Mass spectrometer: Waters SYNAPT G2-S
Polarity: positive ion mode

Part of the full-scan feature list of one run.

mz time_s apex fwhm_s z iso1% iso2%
570.457 542 6.7e3 4 1 33 -
509.404 542 1.4e3 6 1 38 -
537.357 542 8.5e2 17 - - -
399.158 542 5.2e2 5 - - -
179.064 542 3.9e2 35 - - -
438.379 543 4.9e3 4 1 29 -
896.464 543 4.6e3 3 - - -
465.377 543 3.5e3 4 1 35 -
311.256 543 3.1e3 4 - - -
171.138 543 2.9e3 3 - - -
355.283 543 2.1e3 10 1 36 -
333.300 543 1.8e3 5 - - -
864.677 543 1.8e3 19 - - -
443.333 543 1.1e3 5 - - -
908.703 543 1.0e3 31 - - -
399.308 543 9.2e2 5 - - -
459.308 543 8.3e2 4 - - -
503.336 543 8.3e2 3 - - -
415.282 543 7.3e2 6 - - -
487.361 543 6.7e2 4 - - -
865.670 543 6.7e2 4 - - -
533.307 543 5.2e2 40 - - -
720.302 544 2.0e3 3 - - -
741.230 544 1.8e3 5 - - -
437.289 544 1.3e3 3 - - -
814.566 544 1.0e3 4 - - -
445.260 544 8.4e2 10 - - -
550.433 544 6.2e2 10 - - -
689.496 544 4.5e2 12 - - -
642.480 544 4.4e2 16 - - -
383.181 544 4.1e2 8 - - -
788.608 545 1.4e3 5 1 44 -
480.331 545 9.4e2 8 - - -
732.500 545 4.2e2 13 - - -
282.279 546 1.6e3 4 - - -
395.206 546 1.2e3 16 - - -
719.534 546 5.2e2 11 - - -
913.755 546 4.8e2 7 - - -
495.325 546 4.7e2 9 - - -
385.178 546 4.5e2 12 - - -
663.456 546 4.0e2 38 - - -
839.663 546 3.7e2 27 - - -
814.574 547 5.2e3 5 1 54 -
818.606 547 3.0e3 7 - - -
830.547 547 2.4e3 5 1 37 -
325.212 547 1.3e3 6 - - -
719.546 547 1.2e3 5 - - -
735.516 547 1.2e3 6 - - -
535.250 547 1.0e3 5 1 49 -
350.254 547 1.0e3 51 - - -
908.791 547 9.8e2 7 1 67 -
820.618 547 9.7e2 12 1 62 -
506.316 547 9.5e2 60 - - -
236.168 547 9.1e2 17 - - -
516.424 547 7.4e2 14 - - -
327.251 547 6.9e2 13 - - -
818.358 547 6.9e2 6 - - -
714.590 547 6.3e2 6 1 42 -
840.586 547 6.2e2 9 - - -
251.047 547 5.7e2 8 - - -
908.716 547 5.5e2 26 - - -
104.071 547 5.1e2 16 - - -
627.430 547 4.5e2 28 - - -
418.264 547 4.2e2 20 - - -
820.603 547 4.0e2 9 1 72 -
445.292 547 4.0e2 14 - - -
817.588 547 3.8e2 8 - - -
419.255 547 3.7e2 10 - - -
376.318 548 1.0e3 5 - - -
533.313 548 7.4e2 13 - - -
399.250 548 6.6e2 17 - - -
823.315 548 6.6e2 48 - - -
351.255 548 4.7e2 31 - - -
467.277 548 4.5e2 12 - - -
615.491 548 3.7e2 17 - - -
499.372 550 1.3e3 5 - - -
413.266 550 1.3e3 16 1 29 -
591.219 550 9.9e2 11 - - -
441.300 550 9.2e2 22 - - -
463.302 550 8.7e2 6 - - -
865.681 550 8.4e2 21 1 35 -
457.292 550 7.7e2 10 - - -
638.387 550 7.1e2 13 1 53 -
462.290 550 7.0e2 37 - - -
592.220 550 6.3e2 16 - - -
308.208 550 5.9e2 22 - - -
325.271 551 3.5e3 7 - - -
549.412 551 1.5e3 14 - - -
794.636 551 9.5e2 14 1 47 -
341.246 551 6.3e2 10 - - -
689.529 551 5.0e2 13 - - -
702.526 551 3.8e2 6 - - -
848.633 552 1.8e3 4 - - -
521.383 552 1.3e3 12 - - -
913.745 552 7.5e2 19 - - -
876.627 552 6.5e2 10 - - -
371.102 552 6.2e2 7 - - -
355.071 552 6.2e2 8 - - -
575.244 552 6.0e2 18 1 59 -
577.445 552 5.3e2 10 - - -
